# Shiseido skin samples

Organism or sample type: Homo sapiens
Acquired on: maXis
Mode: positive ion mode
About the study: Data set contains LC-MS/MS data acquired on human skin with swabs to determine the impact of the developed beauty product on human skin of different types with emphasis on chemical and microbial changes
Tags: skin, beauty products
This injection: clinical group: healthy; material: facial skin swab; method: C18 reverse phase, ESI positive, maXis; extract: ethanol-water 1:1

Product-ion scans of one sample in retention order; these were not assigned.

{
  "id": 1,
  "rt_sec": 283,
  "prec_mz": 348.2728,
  "mzs": [157.0821, 182.0648, 194.1351, 198.1836, 199.1858, 263.9241, 272.0708, 290.8935, 346.6854, 348.2738],
  "intensities": [12, 5, 5, 100, 15, 4, 4, 5, 7, 52]
}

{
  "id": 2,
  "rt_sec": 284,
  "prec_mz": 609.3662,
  "mzs": [103.0742, 117.0903, 133.0855, 161.1165, 177.1129, 434.4457, 606.8876, 607.3776, 607.3985, 609.3590],
  "intensities": [14, 18, 12, 6, 6, 6, 23, 8, 7, 100]
}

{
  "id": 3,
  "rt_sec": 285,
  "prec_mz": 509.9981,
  "mzs": [103.0753, 117.0874, 133.0854, 147.0998, 219.1381, 487.2814, 498.9922, 500.5000, 507.4991, 507.9920],
  "intensities": [100, 53, 90, 44, 25, 47, 29, 27, 95, 43]
}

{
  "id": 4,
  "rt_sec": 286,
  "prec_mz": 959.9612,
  "mzs": [205.0761, 313.2077, 498.7169, 645.6895, 709.2201, 746.5758, 847.8499, 885.5712, 901.8312, 959.9661],
  "intensities": [21, 25, 26, 24, 21, 22, 21, 26, 20, 100]
}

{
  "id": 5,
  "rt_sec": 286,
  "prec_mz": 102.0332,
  "mzs": [79.0194, 84.9615, 99.5328],
  "intensities": [49, 16, 100]
}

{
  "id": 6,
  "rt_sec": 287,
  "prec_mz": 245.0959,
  "mzs": [185.0951, 201.0672, 209.1617, 243.1209, 245.0976],
  "intensities": [3, 10, 6, 8, 100]
}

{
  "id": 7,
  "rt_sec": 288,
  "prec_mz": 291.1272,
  "mzs": [101.0588, 131.0851, 151.0719, 203.1437, 219.0714, 231.0622, 235.9479, 250.9300, 282.1227, 289.1226],
  "intensities": [42, 32, 30, 28, 33, 31, 33, 30, 88, 100]
}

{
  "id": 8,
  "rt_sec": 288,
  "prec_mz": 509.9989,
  "mzs": [95.0124, 171.0156, 192.1353, 265.1768, 322.0199, 328.2430, 351.9687, 463.0056, 498.4975, 507.5074],
  "intensities": [26, 21, 24, 19, 22, 21, 19, 19, 92, 100]
}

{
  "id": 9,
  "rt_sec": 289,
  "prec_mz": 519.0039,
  "mzs": [103.0746, 133.0844, 158.0924, 205.1452, 372.8220, 489.4833, 498.4821, 498.9868, 507.4983, 507.9971],
  "intensities": [30, 17, 12, 17, 12, 20, 28, 17, 100, 17]
}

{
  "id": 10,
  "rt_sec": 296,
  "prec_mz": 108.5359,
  "mzs": [79.0151, 88.0213, 89.9625, 96.9204, 97.0320, 98.0185],
  "intensities": [79, 100, 77, 54, 82, 88]
}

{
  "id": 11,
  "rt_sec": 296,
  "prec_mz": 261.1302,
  "mzs": [133.0692, 191.9370, 207.0468, 221.0524, 243.2371, 244.9435, 259.1183, 261.1317],
  "intensities": [7, 6, 4, 6, 4, 4, 5, 100]
}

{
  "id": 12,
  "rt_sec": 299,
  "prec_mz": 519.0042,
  "mzs": [165.1011, 246.9142, 247.9367, 321.9344, 348.8763, 391.7788, 418.7975, 475.2593, 498.5290, 507.4902],
  "intensities": [46, 38, 66, 48, 39, 67, 37, 44, 43, 100]
}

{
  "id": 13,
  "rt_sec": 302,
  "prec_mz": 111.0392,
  "mzs": [90.5238, 99.5313, 102.3364, 102.4596, 111.0386],
  "intensities": [17, 100, 11, 10, 31]
}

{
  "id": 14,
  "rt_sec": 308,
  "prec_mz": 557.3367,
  "mzs": [103.0715, 107.0844, 155.0994, 161.1237, 176.1413, 177.1140, 235.1406, 333.1831, 334.9211, 557.3409],
  "intensities": [6, 8, 7, 8, 8, 12, 7, 9, 7, 100]
}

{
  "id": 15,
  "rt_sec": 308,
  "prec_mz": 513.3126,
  "mzs": [81.0344, 103.0777, 131.1017, 205.1431, 428.1234, 441.4823, 498.4937, 507.4959, 511.3078, 513.3140],
  "intensities": [8, 11, 9, 12, 7, 8, 22, 10, 9, 100]
}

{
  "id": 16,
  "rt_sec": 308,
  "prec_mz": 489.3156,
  "mzs": [87.0830, 147.1208, 162.1181, 171.1304, 209.1413, 252.1636, 360.8640, 454.3028, 487.3361, 489.3177],
  "intensities": [52, 48, 43, 50, 85, 46, 42, 49, 47, 100]
}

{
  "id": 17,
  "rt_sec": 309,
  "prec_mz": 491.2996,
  "mzs": [103.0773, 117.0922, 243.8667, 252.1685, 262.2144, 343.2157, 390.8883, 418.7595, 488.7844, 491.2965],
  "intensities": [40, 27, 16, 20, 15, 14, 18, 15, 20, 100]
}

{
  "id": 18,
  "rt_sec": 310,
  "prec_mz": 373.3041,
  "mzs": [229.8832, 254.2475, 255.2464, 290.9043, 311.9311, 326.4038, 328.3850, 340.0054, 356.8802, 373.3011],
  "intensities": [7, 100, 9, 5, 5, 5, 7, 6, 11, 64]
}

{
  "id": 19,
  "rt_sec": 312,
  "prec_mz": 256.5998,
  "mzs": [102.0212, 107.0851, 135.0771, 149.0373, 173.0106, 236.0909, 239.1722, 245.0900, 246.1029, 254.0967],
  "intensities": [35, 56, 35, 36, 53, 72, 33, 100, 29, 94]
}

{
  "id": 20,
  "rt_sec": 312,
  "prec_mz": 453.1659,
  "mzs": [87.0618, 101.0593, 103.0739, 117.0884, 131.0671, 147.1025, 177.1120, 280.1829, 348.2856, 453.1649],
  "intensities": [9, 9, 17, 15, 9, 12, 14, 9, 16, 100]
}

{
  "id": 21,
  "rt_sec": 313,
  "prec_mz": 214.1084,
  "mzs": [95.0857, 140.0107, 158.0120, 160.0123, 167.9285, 183.1737, 186.0042, 203.1039, 204.0202, 212.1080],
  "intensities": [37, 38, 90, 28, 24, 25, 100, 64, 66, 92]
}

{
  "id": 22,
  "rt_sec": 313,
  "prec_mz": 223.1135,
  "mzs": [119.9713, 121.9923, 140.0023, 144.0866, 176.0245, 186.0092, 194.0959, 203.1003, 204.0158, 212.1918],
  "intensities": [52, 50, 72, 44, 42, 52, 60, 47, 100, 57]
}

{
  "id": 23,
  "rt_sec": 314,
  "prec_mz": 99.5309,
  "mzs": [96.0066],
  "intensities": [100]
}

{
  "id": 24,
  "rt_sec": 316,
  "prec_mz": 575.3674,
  "mzs": [89.0616, 103.0752, 117.0906, 131.1059, 133.0843, 147.1002, 161.1187, 177.1119, 191.1258, 573.3221],
  "intensities": [11, 100, 62, 12, 24, 31, 19, 18, 32, 10]
}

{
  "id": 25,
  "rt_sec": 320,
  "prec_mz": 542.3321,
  "mzs": [103.0751, 107.0703, 117.0900, 133.0843, 147.1055, 205.1420, 507.4971, 539.3233, 539.8405, 542.3362],
  "intensities": [35, 7, 24, 13, 13, 6, 15, 10, 16, 100]
}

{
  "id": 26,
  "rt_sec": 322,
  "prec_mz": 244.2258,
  "mzs": [181.0469, 185.9077],
  "intensities": [17, 100]
}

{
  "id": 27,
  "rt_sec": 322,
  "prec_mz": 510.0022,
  "mzs": [103.0730, 117.0921, 133.0869, 147.1017, 161.1153, 177.1117, 191.1248, 249.1652, 498.4937, 507.4927],
  "intensities": [80, 100, 51, 100, 91, 63, 76, 66, 51, 78]
}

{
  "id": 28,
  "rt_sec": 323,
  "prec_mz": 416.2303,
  "mzs": [119.0882, 135.0886, 145.0784, 287.0458, 330.8964, 338.8851, 355.8597, 399.0664, 414.2706, 416.2361],
  "intensities": [100, 41, 40, 40, 61, 44, 42, 44, 67, 97]
}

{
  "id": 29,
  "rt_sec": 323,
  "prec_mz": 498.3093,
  "mzs": [89.0605, 103.0753, 117.0916, 129.0907, 133.0864, 147.1016, 177.1125, 191.1536, 268.1445, 498.3056],
  "intensities": [61, 78, 92, 37, 48, 58, 100, 33, 33, 77]
}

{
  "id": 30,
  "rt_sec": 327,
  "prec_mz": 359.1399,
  "mzs": [136.9218, 172.9386, 190.9551, 208.9623, 243.1591, 323.1193, 341.1296, 342.1311, 357.1921, 359.1409],
  "intensities": [13, 5, 10, 7, 5, 9, 100, 9, 7, 53]
}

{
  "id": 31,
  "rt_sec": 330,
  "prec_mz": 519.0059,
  "mzs": [178.1151, 342.9173, 345.8140, 416.9994, 425.8207, 480.8305, 492.9755, 498.5032, 507.4954, 516.5021],
  "intensities": [22, 24, 21, 21, 20, 32, 26, 25, 100, 40]
}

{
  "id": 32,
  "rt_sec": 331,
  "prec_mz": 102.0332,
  "mzs": [81.0176, 84.9599, 88.0228, 97.0275, 100.0331],
  "intensities": [28, 79, 100, 27, 18]
}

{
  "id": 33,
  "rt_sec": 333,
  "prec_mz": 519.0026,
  "mzs": [89.0594, 103.0751, 133.0837, 134.0854, 147.1039, 175.1297, 213.1402, 249.1726, 507.4957, 508.0026],
  "intensities": [83, 100, 46, 42, 46, 39, 44, 72, 81, 82]
}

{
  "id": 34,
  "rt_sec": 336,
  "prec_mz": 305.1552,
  "mzs": [171.9321, 211.0683, 227.0419, 268.9139, 285.3017, 303.2975, 305.1539],
  "intensities": [3, 8, 7, 7, 10, 6, 100]
}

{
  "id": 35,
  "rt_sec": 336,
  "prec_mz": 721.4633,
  "mzs": [103.0752, 117.0917, 131.1035, 133.0846, 147.1005, 161.1153, 191.1212, 282.1745, 321.1610, 578.3515],
  "intensities": [81, 100, 33, 33, 20, 38, 26, 27, 21, 21]
}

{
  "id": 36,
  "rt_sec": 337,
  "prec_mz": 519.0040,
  "mzs": [103.0754, 133.0838, 161.1159, 175.1385, 184.0681, 201.1288, 355.2344, 498.4922, 507.4983, 507.9848],
  "intensities": [46, 21, 26, 18, 21, 19, 14, 60, 100, 23]
}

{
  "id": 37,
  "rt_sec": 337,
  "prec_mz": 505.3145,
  "mzs": [117.0910, 129.0939, 131.0887, 175.1311, 205.1413, 247.0900, 315.1706, 491.2433, 503.3232, 505.3182],
  "intensities": [91, 45, 23, 31, 27, 25, 25, 26, 94, 100]
}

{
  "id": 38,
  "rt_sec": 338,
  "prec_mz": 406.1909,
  "mzs": [155.0662, 205.0874, 232.9359, 264.8399, 297.9010, 313.8500, 365.2023, 388.1839, 388.8903, 389.1913],
  "intensities": [38, 31, 35, 42, 40, 30, 36, 100, 31, 89]
}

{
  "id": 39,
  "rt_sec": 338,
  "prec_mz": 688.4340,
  "mzs": [87.0421, 117.0919, 133.0834, 133.1012, 147.1018, 348.2088, 685.9437, 686.4490, 686.4866, 688.4277],
  "intensities": [5, 9, 4, 4, 7, 4, 15, 10, 7, 100]
}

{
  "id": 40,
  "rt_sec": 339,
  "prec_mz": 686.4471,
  "mzs": [103.0744, 131.1041, 161.1187, 191.1268, 211.1403, 277.2078, 327.2031, 452.1942, 607.5043, 686.4447],
  "intensities": [53, 46, 58, 52, 32, 27, 27, 30, 29, 100]
}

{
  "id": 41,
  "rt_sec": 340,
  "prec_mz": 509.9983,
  "mzs": [233.0700, 336.0810, 377.7130, 442.4869, 451.4973, 476.2400, 480.5015, 498.4926, 500.5098, 507.4956],
  "intensities": [39, 29, 34, 28, 26, 28, 29, 70, 29, 100]
}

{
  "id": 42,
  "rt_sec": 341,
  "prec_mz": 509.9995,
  "mzs": [229.9406, 341.3085, 384.9660, 395.9814, 429.8392, 467.9503, 498.4861, 500.4956, 507.4966, 507.9918],
  "intensities": [17, 18, 17, 18, 17, 19, 36, 20, 100, 45]
}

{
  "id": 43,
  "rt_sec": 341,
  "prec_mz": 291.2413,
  "mzs": [105.0648, 147.1191, 149.1295, 157.0841, 175.1546, 223.1887, 231.2099, 248.9377, 271.9342, 291.2426],
  "intensities": [19, 20, 22, 21, 27, 16, 51, 24, 21, 100]
}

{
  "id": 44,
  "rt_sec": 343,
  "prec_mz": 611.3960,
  "mzs": [103.0781, 104.0752, 117.0926, 133.0850, 177.1122, 194.1309, 249.1676, 389.8647, 547.9731, 608.9489],
  "intensities": [93, 56, 100, 48, 46, 43, 34, 35, 35, 35]
}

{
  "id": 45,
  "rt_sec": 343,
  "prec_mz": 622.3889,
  "mzs": [103.0735, 172.1134, 271.9220, 359.8722, 376.8155, 440.8038, 535.7816, 619.9056, 620.4234, 622.3909],
  "intensities": [9, 6, 6, 7, 5, 6, 6, 10, 9, 100]
}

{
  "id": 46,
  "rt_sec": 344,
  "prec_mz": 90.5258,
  "mzs": [79.0164, 88.0225, 88.2616],
  "intensities": [68, 100, 5]
}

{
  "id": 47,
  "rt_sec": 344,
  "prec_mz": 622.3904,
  "mzs": [103.0746, 225.1235, 337.0135, 409.3838, 480.2738, 523.2676, 619.3747, 619.8839, 620.4152, 622.3874],
  "intensities": [11, 10, 9, 10, 10, 15, 10, 15, 17, 100]
}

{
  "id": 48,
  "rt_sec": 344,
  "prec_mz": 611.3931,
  "mzs": [103.0745, 117.0906, 147.0987, 175.1309, 177.0421, 177.1068, 227.1554, 299.1506, 608.6075, 609.3472],
  "intensities": [100, 92, 98, 41, 42, 41, 50, 42, 45, 69]
}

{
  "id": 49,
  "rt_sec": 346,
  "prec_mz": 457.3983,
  "mzs": [119.0858, 178.0103, 273.1717, 346.3060, 352.3211, 353.3218, 361.0699, 368.9021, 445.2271, 457.3972],
  "intensities": [8, 8, 6, 5, 100, 26, 6, 5, 6, 67]
}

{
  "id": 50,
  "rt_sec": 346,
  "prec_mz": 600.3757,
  "mzs": [89.0745, 103.0748, 129.0816, 391.2280, 513.9741, 540.9207, 551.1351, 597.9010, 598.4315, 600.3772],
  "intensities": [13, 16, 14, 14, 13, 14, 12, 21, 12, 100]
}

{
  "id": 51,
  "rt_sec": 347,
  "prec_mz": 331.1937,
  "mzs": [162.9925, 249.1568, 258.8513, 258.9031, 293.1742, 300.0408, 313.1819, 314.1772, 318.0393, 331.1934],
  "intensities": [25, 30, 21, 26, 19, 18, 76, 30, 38, 100]
}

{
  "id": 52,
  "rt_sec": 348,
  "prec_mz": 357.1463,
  "mzs": [122.1029, 251.1166, 269.9104, 282.2805, 283.2923, 337.1642, 338.8633, 349.2244, 355.1480, 357.1496],
  "intensities": [11, 11, 11, 12, 7, 10, 8, 10, 27, 100]
}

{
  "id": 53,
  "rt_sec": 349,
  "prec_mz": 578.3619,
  "mzs": [117.0866, 133.0860, 158.0958, 161.1504, 216.1296, 274.1622, 426.1666, 449.2558, 519.2051, 578.3631],
  "intensities": [15, 14, 16, 14, 14, 15, 13, 14, 16, 100]
}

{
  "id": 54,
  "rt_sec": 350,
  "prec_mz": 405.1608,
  "mzs": [116.9862, 287.1858, 303.1587, 351.1257, 362.1654, 367.1522, 369.1418, 387.1447, 388.1512, 405.1606],
  "intensities": [13, 12, 15, 52, 13, 21, 15, 22, 14, 100]
}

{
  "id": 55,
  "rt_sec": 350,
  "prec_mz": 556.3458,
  "mzs": [117.0909, 133.0830, 162.1199, 201.1283, 353.3219, 405.1729, 534.6287, 542.5152, 553.3470, 556.3473],
  "intensities": [20, 33, 21, 23, 21, 19, 20, 19, 20, 100]
}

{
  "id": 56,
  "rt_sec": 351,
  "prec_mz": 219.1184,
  "mzs": [85.1199, 95.0878, 140.0014, 160.0472, 175.1148, 176.0250, 186.0013, 204.0177, 208.1163, 210.1832],
  "intensities": [71, 92, 95, 55, 60, 100, 100, 59, 55, 52]
}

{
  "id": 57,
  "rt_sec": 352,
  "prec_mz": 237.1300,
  "mzs": [114.0560, 123.1166, 163.9801, 186.0063, 189.0089, 204.0167, 211.2087, 219.0534, 222.0261, 228.1265],
  "intensities": [18, 20, 17, 37, 17, 44, 32, 22, 100, 20]
}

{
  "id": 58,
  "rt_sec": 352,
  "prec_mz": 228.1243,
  "mzs": [122.1046, 140.0142, 151.1104, 158.0126, 160.0056, 167.9940, 186.0038, 204.0081, 215.0263, 222.0259],
  "intensities": [34, 48, 52, 49, 43, 38, 34, 39, 47, 100]
}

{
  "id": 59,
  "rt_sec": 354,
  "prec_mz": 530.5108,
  "mzs": [117.0884, 191.0213, 195.0016, 364.8239, 393.4602, 506.8021, 507.4932, 509.4955, 509.9986, 519.5055],
  "intensities": [69, 47, 48, 47, 62, 44, 100, 54, 50, 68]
}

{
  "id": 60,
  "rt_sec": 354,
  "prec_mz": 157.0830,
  "mzs": [133.9755, 157.0844],
  "intensities": [19, 100]
}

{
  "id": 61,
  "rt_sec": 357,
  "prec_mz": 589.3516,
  "mzs": [107.0712, 158.1093, 291.2456, 308.9012, 360.3911, 374.9251, 467.3453, 481.2780, 577.2078, 589.3541],
  "intensities": [30, 33, 31, 30, 31, 34, 35, 33, 31, 100]
}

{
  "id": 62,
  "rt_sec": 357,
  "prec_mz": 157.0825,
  "mzs": [138.9624, 145.4905, 157.0853],
  "intensities": [16, 26, 100]
}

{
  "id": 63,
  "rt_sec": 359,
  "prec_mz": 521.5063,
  "mzs": [184.0704, 199.0954, 213.1279, 265.2558, 286.0931, 290.9182, 498.4820, 499.4873, 507.4937, 519.0512],
  "intensities": [20, 20, 20, 27, 20, 25, 41, 21, 100, 24]
}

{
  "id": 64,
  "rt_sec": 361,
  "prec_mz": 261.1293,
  "mzs": [180.0666, 183.0945, 236.0306, 261.1324],
  "intensities": [5, 13, 8, 100]
}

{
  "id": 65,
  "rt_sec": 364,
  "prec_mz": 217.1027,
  "mzs": [177.1122, 202.9598, 207.0488, 209.1433, 217.1042],
  "intensities": [10, 10, 3, 12, 100]
}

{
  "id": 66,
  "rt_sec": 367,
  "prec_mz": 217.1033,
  "mzs": [151.0263, 174.9699, 198.0518, 217.1046],
  "intensities": [18, 37, 14, 100]
}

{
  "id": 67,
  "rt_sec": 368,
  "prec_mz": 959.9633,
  "mzs": [400.8731, 533.9449, 648.8578, 678.9946, 681.9829, 695.6816, 785.6874, 792.3521, 876.4289, 957.8745],
  "intensities": [95, 74, 71, 72, 69, 100, 69, 73, 97, 80]
}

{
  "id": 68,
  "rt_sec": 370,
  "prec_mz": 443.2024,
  "mzs": [271.9210, 277.0072, 363.3102, 365.1459, 383.1527, 419.1772, 424.0226, 437.1854, 438.1901, 443.2023],
  "intensities": [6, 6, 5, 6, 6, 13, 6, 22, 11, 100]
}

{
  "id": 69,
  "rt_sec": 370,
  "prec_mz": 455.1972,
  "mzs": [243.1603, 259.1553, 261.1788, 313.2006, 331.2140, 357.2408, 375.2474, 437.1916, 438.1917, 455.2025],
  "intensities": [22, 19, 19, 18, 35, 20, 33, 100, 43, 51]
}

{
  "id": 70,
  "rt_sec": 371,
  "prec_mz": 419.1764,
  "mzs": [332.4088, 341.2655, 342.9079, 365.1423, 368.8716, 372.2293, 383.1482, 384.1609, 401.1718, 419.1762],
  "intensities": [9, 93, 8, 25, 10, 9, 12, 12, 21, 100]
}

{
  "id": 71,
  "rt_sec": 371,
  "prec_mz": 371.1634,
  "mzs": [156.9705, 229.0665, 233.0730, 283.2618, 284.2655, 296.2999, 297.3055, 320.9782, 369.1635, 371.1620],
  "intensities": [5, 5, 7, 100, 13, 11, 6, 6, 6, 41]
}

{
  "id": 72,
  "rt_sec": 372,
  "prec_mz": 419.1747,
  "mzs": [133.0819, 330.8930, 331.3529, 341.2673, 365.1511, 383.1605, 401.1555, 401.4039, 403.1679, 419.1754],
  "intensities": [8, 8, 7, 23, 18, 16, 25, 8, 10, 100]
}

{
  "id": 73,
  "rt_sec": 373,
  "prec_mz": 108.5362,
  "mzs": [98.5110],
  "intensities": [100]
}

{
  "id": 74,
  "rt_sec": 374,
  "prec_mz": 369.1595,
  "mzs": [172.9416, 190.9565, 283.2643, 286.3182, 295.1957, 322.3143, 337.3013, 351.8927, 367.3721, 369.1595],
  "intensities": [40, 39, 62, 14, 15, 21, 18, 17, 64, 100]
}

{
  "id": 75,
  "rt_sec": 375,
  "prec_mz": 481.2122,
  "mzs": [207.0533, 241.1516, 243.1679, 279.1836, 305.1902, 331.2170, 375.2455, 401.2537, 419.2720, 481.2138],
  "intensities": [6, 6, 8, 6, 6, 9, 6, 7, 7, 100]
}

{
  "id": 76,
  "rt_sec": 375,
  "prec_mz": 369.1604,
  "mzs": [172.9479, 190.9499, 275.1256, 283.2589, 322.3120, 323.3083, 323.3284, 333.1393, 367.3051, 367.3736],
  "intensities": [49, 82, 25, 100, 55, 54, 46, 51, 25, 36]
}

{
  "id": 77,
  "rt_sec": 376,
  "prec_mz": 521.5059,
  "mzs": [168.1039, 249.1683, 256.9668, 385.9927, 445.2835, 451.4872, 489.5114, 498.4949, 507.4992, 510.0019],
  "intensities": [27, 18, 25, 19, 32, 19, 19, 36, 100, 32]
}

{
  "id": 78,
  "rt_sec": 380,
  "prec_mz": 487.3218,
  "mzs": [133.0845, 133.1064, 184.0701, 216.9849, 239.1529, 407.3405, 408.3472, 428.8484, 484.2784, 487.3209],
  "intensities": [7, 8, 6, 7, 8, 21, 11, 7, 7, 100]
}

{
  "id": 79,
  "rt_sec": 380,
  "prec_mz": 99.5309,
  "mzs": [79.0161, 80.9916, 88.0231, 97.0295],
  "intensities": [13, 49, 91, 100]
}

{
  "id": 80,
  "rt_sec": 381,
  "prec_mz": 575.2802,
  "mzs": [170.2002, 202.0731, 331.1781, 380.8531, 405.8127, 455.3309, 495.3274, 520.8069, 549.7786, 575.2817],
  "intensities": [6, 6, 6, 6, 9, 11, 8, 6, 6, 100]
}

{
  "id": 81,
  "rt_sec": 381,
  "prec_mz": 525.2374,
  "mzs": [133.0807, 287.1856, 310.9130, 363.3615, 373.2059, 419.2535, 445.2763, 455.7946, 477.8111, 525.2404],
  "intensities": [19, 25, 23, 20, 34, 18, 19, 20, 27, 100]
}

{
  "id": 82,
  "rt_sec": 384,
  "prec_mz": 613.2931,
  "mzs": [189.0439, 205.0500, 233.0717, 303.2315, 401.2636, 415.4302, 489.2979, 533.3290, 604.5591, 613.2935],
  "intensities": [19, 12, 22, 14, 10, 15, 20, 16, 10, 100]
}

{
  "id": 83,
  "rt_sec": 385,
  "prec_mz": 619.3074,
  "mzs": [173.1130, 360.8024, 441.7475, 499.3678, 506.9784, 515.3754, 540.3558, 589.3978, 617.3804, 619.3104],
  "intensities": [9, 10, 11, 8, 8, 8, 8, 8, 9, 100]
}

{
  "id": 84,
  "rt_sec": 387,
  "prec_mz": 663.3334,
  "mzs": [102.0705, 270.2415, 321.1226, 321.2701, 411.8192, 428.8351, 490.4097, 543.3840, 660.5943, 663.3379],
  "intensities": [10, 10, 10, 8, 10, 10, 8, 21, 10, 100]
}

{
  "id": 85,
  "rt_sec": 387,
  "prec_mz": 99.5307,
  "mzs": [79.0191, 88.0254, 97.0060, 97.0275],
  "intensities": [44, 55, 23, 100]
}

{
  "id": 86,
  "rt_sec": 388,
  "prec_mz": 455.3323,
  "mzs": [117.0891, 177.1076, 193.9465, 255.2256, 305.3303, 320.2321, 351.8710, 359.8738, 437.0811, 455.3374],
  "intensities": [22, 20, 26, 17, 21, 24, 22, 17, 25, 100]
}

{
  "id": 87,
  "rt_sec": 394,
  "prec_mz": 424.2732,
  "mzs": [85.0292, 86.0374, 127.0341, 133.0840, 145.0487, 219.0197, 303.1575, 421.7672, 422.2660, 424.2703],
  "intensities": [36, 15, 16, 17, 38, 18, 17, 16, 15, 100]
}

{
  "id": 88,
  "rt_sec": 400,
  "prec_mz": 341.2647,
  "mzs": [85.0988, 200.2358, 215.0116, 215.0595, 251.8866, 285.8724, 296.2968, 339.0151, 339.2511, 341.2654],
  "intensities": [1, 2, 1, 1, 1, 1, 1, 1, 2, 100]
}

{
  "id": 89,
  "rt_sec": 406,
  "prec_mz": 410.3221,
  "mzs": [177.1161, 189.0400, 199.8900, 272.1172, 311.1889, 317.1972, 329.1935, 360.8896, 385.3350, 410.3232],
  "intensities": [7, 6, 7, 9, 15, 6, 12, 5, 6, 100]
}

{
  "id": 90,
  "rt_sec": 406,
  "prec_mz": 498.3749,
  "mzs": [189.0894, 234.9375, 299.2015, 331.3434, 347.1785, 397.0034, 426.5067, 434.9793, 461.1850, 498.3733],
  "intensities": [9, 8, 8, 7, 7, 10, 7, 8, 8, 100]
}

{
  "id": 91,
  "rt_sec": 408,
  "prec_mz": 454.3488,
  "mzs": [153.1239, 311.8675, 321.2051, 325.2384, 387.9611, 393.3296, 394.3387, 428.8378, 433.2006, 454.3450],
  "intensities": [24, 19, 19, 20, 19, 22, 24, 19, 20, 100]
}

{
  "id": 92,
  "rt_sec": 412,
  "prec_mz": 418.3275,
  "mzs": [89.0578, 113.1466, 174.0681, 188.1233, 196.0875, 267.9560, 321.8789, 366.1750, 399.3580, 418.3247],
  "intensities": [14, 20, 18, 24, 17, 13, 17, 16, 20, 100]
}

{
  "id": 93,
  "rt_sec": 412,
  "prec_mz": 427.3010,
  "mzs": [111.0433, 133.1152, 311.9266, 319.1744, 330.3849, 348.8773, 416.0056, 420.7561, 425.2870, 427.3021],
  "intensities": [7, 6, 7, 7, 6, 6, 6, 5, 38, 100]
}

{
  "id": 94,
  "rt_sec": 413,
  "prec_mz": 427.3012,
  "mzs": [142.9367, 189.0896, 270.8942, 281.2417, 295.0216, 385.2468, 413.2574, 417.1716, 425.2832, 427.3064],
  "intensities": [15, 8, 10, 8, 11, 8, 8, 9, 16, 100]
}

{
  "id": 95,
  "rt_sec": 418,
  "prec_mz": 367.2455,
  "mzs": [189.0082, 223.1265, 263.1071, 285.1375, 312.8876, 324.3295, 326.7290, 336.7297, 365.2675, 367.2446],
  "intensities": [3, 3, 2, 4, 3, 4, 3, 3, 4, 100]
}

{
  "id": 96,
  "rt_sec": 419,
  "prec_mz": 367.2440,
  "mzs": [189.0044, 223.1348, 266.2054, 301.1402, 303.1435, 324.3218, 333.1681, 339.1674, 365.2647, 367.2448],
  "intensities": [4, 4, 6, 5, 5, 10, 4, 5, 10, 100]
}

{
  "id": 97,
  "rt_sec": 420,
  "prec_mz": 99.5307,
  "mzs": [79.0186, 87.0198, 88.7170, 90.5254, 97.0272, 99.5302],
  "intensities": [44, 7, 4, 14, 100, 39]
}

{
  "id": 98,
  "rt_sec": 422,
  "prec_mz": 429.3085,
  "mzs": [146.1061, 177.1591, 195.0760, 251.0783, 305.1916, 339.2899, 413.3293, 427.2242, 427.2606, 429.3079],
  "intensities": [22, 23, 24, 24, 24, 33, 39, 25, 40, 100]
}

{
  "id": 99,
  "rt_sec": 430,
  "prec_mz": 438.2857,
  "mzs": [188.1041, 199.1263, 222.1335, 329.1847, 356.2878, 427.8125, 435.7881, 436.2749, 436.3351, 438.2874],
  "intensities": [5, 4, 4, 7, 4, 4, 6, 4, 4, 100]
}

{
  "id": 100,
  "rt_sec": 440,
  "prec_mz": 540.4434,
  "mzs": [89.0577, 133.0856, 177.1061, 309.2840, 313.1185, 441.4854, 507.4953, 523.4150, 524.4228, 540.4392],
  "intensities": [16, 37, 25, 14, 10, 11, 11, 75, 15, 100]
}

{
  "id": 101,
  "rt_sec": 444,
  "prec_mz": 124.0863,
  "mzs": [123.0927, 124.0411, 124.0868, 124.1156],
  "intensities": [28, 15, 100, 3]
}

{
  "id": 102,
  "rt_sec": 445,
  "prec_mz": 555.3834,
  "mzs": [98.1058, 111.0426, 155.0672, 235.2166, 309.2766, 311.2947, 312.2969, 503.2430, 553.8420, 555.3857],
  "intensities": [5, 4, 4, 5, 31, 7, 8, 4, 6, 100]
}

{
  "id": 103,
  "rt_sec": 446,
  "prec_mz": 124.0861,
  "mzs": [123.0918, 124.0356, 124.0862],
  "intensities": [7, 24, 100]
}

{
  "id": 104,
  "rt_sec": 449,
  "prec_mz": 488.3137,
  "mzs": [101.0577, 133.0855, 309.2740, 311.2929, 312.2979, 344.1696, 378.1263, 430.6715, 485.3610, 488.3099],
  "intensities": [11, 14, 15, 71, 13, 15, 11, 15, 16, 100]
}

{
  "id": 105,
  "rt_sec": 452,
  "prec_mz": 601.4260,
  "mzs": [177.1100, 312.2852, 364.8174, 407.1816, 583.2111, 598.3815, 598.8804, 599.4121, 599.8741, 601.4280],
  "intensities": [2, 2, 2, 2, 2, 3, 2, 56, 2, 100]
}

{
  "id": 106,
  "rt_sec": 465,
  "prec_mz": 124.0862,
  "mzs": [123.0906, 124.0390, 124.0871, 124.4372],
  "intensities": [13, 19, 100, 2]
}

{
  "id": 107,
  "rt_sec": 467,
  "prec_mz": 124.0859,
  "mzs": [123.0601, 124.0370, 124.0868, 124.1115],
  "intensities": [4, 13, 100, 5]
}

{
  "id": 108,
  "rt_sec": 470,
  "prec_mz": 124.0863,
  "mzs": [123.0715, 123.0934, 124.0119, 124.0376, 124.0874, 124.1164],
  "intensities": [6, 8, 1, 18, 100, 6]
}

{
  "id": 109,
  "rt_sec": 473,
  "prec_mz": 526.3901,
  "mzs": [221.1515, 226.2204, 231.1390, 311.2634, 311.3017, 332.2276, 340.8476, 352.3299, 462.3607, 526.3873],
  "intensities": [27, 24, 27, 30, 21, 22, 23, 29, 24, 100]
}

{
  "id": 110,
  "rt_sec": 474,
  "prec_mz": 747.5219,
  "mzs": [224.1549, 273.0953, 312.2912, 325.2983, 341.8903, 407.2417, 542.5412, 722.4088, 744.4089, 747.5229],
  "intensities": [4, 4, 3, 4, 3, 4, 4, 5, 4, 100]
}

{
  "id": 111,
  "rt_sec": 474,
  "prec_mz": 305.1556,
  "mzs": [101.9489, 221.1592, 226.2186, 246.8816, 303.1893, 305.1591],
  "intensities": [3, 7, 8, 5, 12, 100]
}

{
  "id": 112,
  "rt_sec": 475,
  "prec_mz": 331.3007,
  "mzs": [104.1354, 121.0638, 277.2554, 283.8979, 308.8998, 310.9508, 331.2970],
  "intensities": [5, 23, 19, 13, 19, 10, 100]
}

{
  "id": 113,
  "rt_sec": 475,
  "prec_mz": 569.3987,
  "mzs": [117.9600, 155.0668, 226.9487, 311.2906, 313.3069, 327.2000, 360.9166, 441.0362, 551.4517, 566.5629],
  "intensities": [28, 31, 26, 64, 26, 29, 39, 24, 100, 27]
}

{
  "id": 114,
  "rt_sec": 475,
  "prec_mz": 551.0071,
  "mzs": [133.0916, 196.0216, 311.2900, 328.2404, 471.9793, 510.0114, 536.9932, 539.4966, 540.5087, 549.4896],
  "intensities": [28, 32, 100, 29, 31, 36, 32, 33, 31, 30]
}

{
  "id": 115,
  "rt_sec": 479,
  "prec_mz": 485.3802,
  "mzs": [173.1550, 233.0499, 327.0460, 353.2440, 434.2781, 468.8167, 483.2661, 483.3638, 483.4096, 485.3812],
  "intensities": [8, 9, 8, 9, 7, 9, 10, 84, 8, 100]
}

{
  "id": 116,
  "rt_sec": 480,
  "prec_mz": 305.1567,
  "mzs": [281.9029, 282.9076, 294.0844, 303.2275, 303.2826, 305.1571],
  "intensities": [7, 6, 2, 8, 5, 100]
}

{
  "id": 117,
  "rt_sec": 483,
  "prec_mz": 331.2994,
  "mzs": [83.0870, 117.0844, 131.0868, 217.1622, 222.1833, 251.9714, 284.8125, 313.3027, 329.1861, 331.2988],
  "intensities": [16, 3, 36, 27, 16, 20, 14, 23, 40, 100]
}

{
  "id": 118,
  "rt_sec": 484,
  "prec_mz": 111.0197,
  "mzs": [88.0189, 92.9390, 97.0081, 97.1010, 98.9608, 100.0121],
  "intensities": [47, 40, 51, 18, 15, 100]
}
